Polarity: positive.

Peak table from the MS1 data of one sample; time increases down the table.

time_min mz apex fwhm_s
11.32 142.997 1.7e1 12
11.32 108.964 9.9e0 10
11.34 130.968 7.1e0 5
11.36 119.965 1.2e1 12
11.36 109.516 7.1e0 6
11.36 211.440 5.1e0 5
11.38 112.518 1.1e1 17
11.38 110.979 8.7e0 22
11.39 181.935 1.0e1 10
11.39 267.910 9.9e0 9
11.39 179.077 8.1e0 10
11.41 135.974 2.6e1 36
11.41 223.075 8.0e0 21
11.43 114.966 1.1e1 6
11.44 109.105 5.8e0 9
11.48 141.966 3.4e1 10
11.48 135.979 1.4e1 11
11.49 187.933 2.3e1 21
11.49 147.960 1.0e1 8
11.49 118.968 7.1e0 14
11.51 140.951 1.4e1 11
11.51 161.975 1.1e1 33
11.53 283.869 6.1e0 12
11.53 195.999 5.1e0 7
11.55 245.886 1.5e1 6
11.55 109.973 9.1e0 19
11.56 243.889 3.1e1 15
11.58 391.299 1.4e1 6
11.60 149.937 1.1e1 12
11.61 183.927 1.1e1 5
11.63 156.996 7.1e0 9
11.63 111.977 6.1e0 14
11.65 186.980 3.1e1 9
11.65 181.929 1.3e1 9
11.65 108.966 9.1e0 10
11.66 111.522 2.4e1 5
11.66 241.891 1.3e1 7
11.66 201.981 5.1e0 8
11.68 184.929 1.7e1 10
11.68 116.975 9.1e0 9
11.68 293.884 8.1e0 8
11.70 153.127 1.1e1 7
11.70 112.520 1.0e1 11
11.70 165.992 9.1e0 8
11.70 100.098 7.1e0 4
11.72 185.934 1.4e1 20
11.72 128.959 7.1e0 9
11.73 141.966 3.1e1 16
11.73 182.969 2.7e1 18
11.73 135.978 1.9e1 8
11.73 252.871 1.6e1 7
11.73 267.909 1.3e1 7
11.73 189.935 1.1e1 7
11.73 128.034 8.1e0 19
11.73 144.993 6.1e0 5
11.75 142.993 2.1e1 36
11.75 109.518 7.1e0 11
11.77 153.960 1.3e1 8
11.78 112.963 6.1e0 9
11.78 135.930 4.1e0 6
11.80 137.971 2.0e1 21
11.80 159.972 6.1e0 7
11.83 113.022 1.4e1 5
11.83 103.969 9.1e0 12
11.85 141.962 2.6e1 13
11.85 100.959 1.7e1 7
11.85 108.515 1.0e1 8
11.85 100.331 4.2e0 7
11.87 297.084 9.9e0 9
11.87 118.965 8.2e0 9
11.87 112.972 5.1e0 8
11.89 183.930 1.4e1 10
11.90 119.963 1.5e1 7
11.90 125.965 1.2e1 7
11.90 155.979 7.0e0 9
11.92 529.438 7.1e0 9
11.94 135.972 1.8e1 6
11.94 485.393 7.1e0 10
11.94 108.910 5.1e0 13
11.95 484.400 3.3e1 10
11.95 454.393 9.1e0 7
11.95 178.997 8.1e0 27
11.95 109.970 7.1e0 13
11.97 291.900 1.6e1 12
11.97 181.930 1.3e1 17
11.97 295.900 8.1e0 4
11.97 190.925 3.0e0 8
11.99 440.370 2.9e1 14
11.99 297.100 9.1e0 14
11.99 529.426 8.1e0 10
11.99 211.438 8.1e0 11
11.99 110.978 7.8e0 4
12.00 243.893 3.4e1 31
12.02 141.989 1.6e1 11
12.02 153.970 8.1e0 5
12.02 146.963 7.8e0 10
12.02 423.356 7.1e0 10
12.02 424.348 7.1e0 9
12.02 265.898 6.1e0 6
12.04 396.342 2.0e1 6
12.04 391.309 1.2e1 8
12.04 313.919 1.0e1 7
12.04 106.909 7.1e0 6
12.04 158.009 5.1e0 8
12.06 109.520 6.1e0 9
12.06 285.855 5.1e0 10
12.06 176.951 3.0e0 7
12.07 366.327 1.0e1 7
12.09 496.351 1.8e1 7
12.09 147.949 1.8e1 17
12.09 111.523 1.6e1 3
12.09 156.994 1.5e1 26
12.09 113.018 1.0e1 19
12.09 207.166 3.0e0 10
12.11 282.294 8.1e0 6
12.11 441.363 5.1e0 7
12.12 109.981 1.0e1 8
12.12 179.001 6.5e0 19
12.12 110.982 5.1e0 5
12.16 100.313 4.1e0 5
12.18 186.983 3.1e1 21
12.18 135.974 2.3e1 21
12.18 118.969 1.0e1 8
12.18 267.906 8.2e0 15
12.18 100.813 4.1e0 7
12.19 161.973 6.8e0 12
12.21 102.510 1.2e1 29
12.21 146.962 1.0e1 3
12.21 183.931 6.0e0 8
12.23 153.962 1.3e1 12
12.23 241.892 1.3e1 8
12.23 185.932 1.1e1 8
12.23 542.454 7.1e0 5
12.23 128.032 7.1e0 14
12.23 284.929 7.1e0 9
12.23 174.962 5.1e0 10
12.24 205.201 1.9e1 9
12.24 154.975 1.4e1 11
12.28 139.990 3.2e1 26
12.28 128.038 7.1e0 16
12.28 110.979 6.1e0 10
12.29 101.074 2.4e1 42
12.29 125.970 9.1e0 5
12.29 149.935 8.3e0 5
12.29 116.976 7.1e0 17
12.29 272.886 6.1e0 10
12.31 293.896 1.2e1 11
12.33 147.937 1.1e1 11
12.33 109.973 6.1e0 11
12.35 109.516 6.1e0 19
12.35 248.868 5.1e0 11
12.38 137.968 2.1e1 17
12.38 154.972 1.9e1 14
12.38 144.968 6.1e0 5
12.40 186.988 2.7e1 6
12.40 100.962 1.8e1 16
12.40 142.994 1.7e1 10
12.40 293.885 1.4e1 5
12.41 185.989 5.8e0 9
12.41 100.340 5.8e0 8
12.43 141.964 3.1e1 31
12.43 140.953 1.4e1 10
12.43 189.933 1.2e1 8
12.43 258.921 4.1e0 14
12.45 119.961 1.4e1 33
12.45 179.073 5.1e0 5
12.45 454.383 4.1e0 9
12.46 187.929 2.1e1 6
12.46 250.870 1.5e1 28
12.46 313.912 9.8e0 18
12.48 223.068 2.9e1 13
12.48 108.520 1.7e1 16
12.48 491.055 1.4e1 5
12.48 493.044 1.1e1 7
12.48 267.913 6.1e0 5
12.50 298.096 2.9e1 8
12.50 276.065 1.8e1 9
12.50 220.000 1.3e1 8
12.50 484.048 7.1e0 3
12.50 108.961 5.1e0 18
12.53 149.940 1.1e1 8
12.53 161.976 8.1e0 16
12.53 128.955 5.2e0 8
12.55 109.972 1.0e1 13
12.55 172.990 7.1e0 8
12.55 116.971 6.2e0 5
12.57 142.998 2.0e1 13
12.57 110.982 6.1e0 7
12.58 144.992 6.9e0 12
12.60 140.957 1.4e1 7
12.60 112.962 8.1e0 15
12.62 313.917 1.3e1 8
12.63 261.228 1.8e1 11
12.63 189.933 1.0e1 8
12.65 101.101 7.3e0 6
12.67 182.968 3.2e1 53
12.67 503.178 3.0e1 16
12.67 505.183 1.9e1 12
12.67 291.899 1.4e1 4
12.67 269.176 1.1e1 8
12.67 179.077 7.1e0 16
12.69 187.933 1.9e1 21
12.69 111.524 1.9e1 5
12.69 128.034 8.1e0 18
12.69 124.968 7.1e0 8
12.70 309.215 1.0e1 10
12.70 183.963 5.1e0 12
12.70 163.970 4.1e0 5
12.70 106.912 3.0e0 13
12.72 141.991 1.9e1 12
12.75 103.967 8.0e0 14
12.75 267.911 7.1e0 7
12.75 221.092 6.1e0 10
12.75 187.986 4.1e0 9
12.77 102.094 8.0e0 17
12.79 186.986 3.0e1 52
12.79 245.888 1.5e1 11
12.79 484.402 9.1e0 6
12.79 158.011 3.3e0 8
12.80 100.747 4.1e0 9
12.82 158.970 1.8e1 12
12.84 137.967 1.5e1 27
12.84 125.967 6.1e0 6
12.86 137.973 1.9e1 9
12.86 252.864 1.1e1 8
12.86 184.934 7.1e0 11
12.87 184.930 1.4e1 8
12.87 512.423 7.3e0 12
12.89 113.018 5.1e0 10
12.89 100.388 4.1e0 11
12.91 181.937 7.1e0 6
12.91 100.093 6.2e0 9
12.92 223.077 6.8e0 7
12.94 172.992 6.1e0 8
12.96 182.967 3.2e1 12
12.96 108.518 1.2e1 7
12.97 135.977 1.5e1 24
12.97 154.975 1.4e1 7
12.97 241.886 9.2e0 6
12.99 100.476 8.1e0 8
12.99 112.961 6.7e0 12
13.01 291.901 1.5e1 13
13.01 114.963 1.1e1 9
13.01 224.998 4.1e0 14
13.04 101.076 2.4e1 19
13.04 140.954 1.0e1 17
13.04 116.972 9.1e0 6
13.04 267.901 5.1e0 14
13.06 135.977 1.5e1 24
13.06 153.135 6.1e0 4
13.08 113.968 3.3e1 32
13.08 146.961 4.1e0 14
13.09 118.967 1.1e1 8
13.09 149.029 9.1e0 18
13.11 335.284 6.1e0 11
13.11 716.590 6.1e0 8
13.13 111.974 5.1e0 9
13.14 156.996 1.2e1 22
13.16 153.966 7.1e0 12
13.18 109.515 4.5e0 5
13.18 529.398 3.0e0 6
13.20 111.522 1.4e1 16
13.21 487.307 1.1e1 8
13.21 149.936 9.1e0 5
13.21 672.531 3.3e0 10
13.23 282.286 1.0e1 13
13.25 137.971 1.5e1 10
13.25 283.285 1.3e1 14
13.26 391.294 1.4e1 17
13.26 570.475 1.4e1 8
13.26 400.796 8.1e0 4
13.28 141.963 2.8e1 6
13.28 135.975 1.8e1 21
13.28 187.926 1.3e1 8
13.28 790.603 1.3e1 4
13.28 102.016 5.4e0 10
13.28 109.971 5.1e0 11
13.30 101.073 2.1e1 10
13.31 746.579 1.4e1 16
13.31 103.965 1.3e1 7
13.33 223.999 1.7e1 8
13.33 109.519 6.1e0 9
13.35 100.959 1.5e1 13
13.37 282.290 1.7e1 5
13.37 295.896 9.1e0 8
13.38 111.122 1.3e1 8
13.38 614.502 1.2e1 17
13.38 297.096 1.2e1 6
13.38 113.019 1.1e1 9
13.40 141.993 1.7e1 14
13.40 703.553 6.1e0 10
13.42 114.959 1.1e1 31
13.42 180.971 4.1e0 8
13.43 142.994 2.8e1 29
13.43 392.299 6.1e0 6
13.45 250.869 1.4e1 7
13.45 116.970 7.1e0 5
13.45 200.975 3.0e0 7
13.47 702.567 2.5e1 8
13.47 111.525 1.4e1 20
13.47 403.255 1.1e1 7
13.48 149.935 9.1e0 10
13.48 101.102 5.4e0 11
13.50 760.592 8.1e0 10
13.52 102.511 1.7e1 8
13.52 311.267 8.1e0 15
13.54 702.549 2.5e1 10
13.54 662.474 2.0e1 8
13.54 158.968 1.4e1 10
13.54 791.625 1.0e1 4
13.54 179.075 8.1e0 12
13.54 100.826 4.1e0 6
13.55 113.968 3.4e1 33
13.55 282.283 1.8e1 8
13.55 109.517 7.1e0 17
13.55 751.536 6.1e0 9
13.57 245.891 1.9e1 17
13.57 112.519 6.1e0 7
13.59 284.922 8.1e0 9
13.59 108.911 5.1e0 14
13.60 100.964 1.8e1 6
13.60 137.971 1.5e1 20
13.60 297.091 1.1e1 12
13.60 181.929 8.2e0 8
13.60 153.126 8.1e0 9
13.60 440.361 8.1e0 7
13.62 223.994 1.7e1 13
13.62 153.130 1.2e1 7
13.62 119.961 1.2e1 6
13.64 658.534 3.2e1 12
13.64 156.993 9.1e0 16
13.65 141.965 2.8e1 23
13.65 659.530 1.5e1 9
13.65 181.933 8.2e0 12
13.67 597.455 7.1e0 9
13.69 184.937 6.1e0 8
13.71 411.320 2.1e1 5
13.71 128.033 9.1e0 11
13.71 773.587 6.1e0 10
13.72 213.104 3.4e1 3
13.72 366.288 2.8e1 5
13.72 433.303 1.6e1 5
13.72 748.592 1.0e1 8
13.72 553.446 8.1e0 8
13.72 848.650 3.0e0 7
13.74 165.097 1.9e1 5
13.74 250.869 1.3e1 12
13.74 102.508 7.1e0 8
13.76 703.575 3.2e1 7
13.76 704.558 1.9e1 8
13.76 792.608 9.1e0 6
13.76 396.340 8.1e0 13
13.76 575.430 3.0e0 9
13.77 791.630 1.6e1 7
13.77 153.129 1.0e1 6
13.77 185.992 5.6e0 12
13.79 672.535 1.6e1 11
13.79 641.512 1.5e1 7
13.79 527.448 1.3e1 10
13.81 135.977 1.4e1 18
13.81 103.961 1.1e1 9
13.81 427.379 6.1e0 7
13.81 336.322 4.1e0 9
13.82 291.906 1.7e1 15
13.82 147.956 6.9e0 7
13.84 133.981 2.8e1 13
13.84 187.932 1.4e1 6
13.84 394.358 1.1e1 8
13.84 149.943 1.0e1 5
13.86 124.970 4.1e0 8
13.88 659.531 3.1e1 10
13.88 452.407 1.3e1 13
13.88 686.563 1.0e1 11
13.88 717.573 9.4e0 10
13.88 108.519 8.1e0 13
13.88 112.518 5.4e0 17
13.88 100.325 4.1e0 6
13.89 186.988 2.6e1 13
13.89 102.095 9.1e0 7
13.91 572.472 8.1e0 10
13.93 100.962 2.1e1 20
13.93 144.986 1.4e1 8
13.93 804.635 1.0e1 8
13.93 158.967 9.1e0 15
13.93 156.997 8.1e0 11
13.94 703.574 2.1e1 6
13.94 615.499 2.0e1 8
13.96 133.978 2.9e1 19
13.96 571.482 2.7e1 15
13.96 791.594 2.0e1 7
13.96 660.543 1.3e1 8
14.01 142.995 1.6e1 10
14.01 496.435 1.5e1 15
14.01 466.416 1.2e1 13
14.01 553.442 1.1e1 6
14.03 372.112 1.9e1 4
14.03 223.997 1.6e1 8
14.03 100.958 1.3e1 15
14.03 509.209 1.2e1 7
14.03 501.101 1.1e1 4
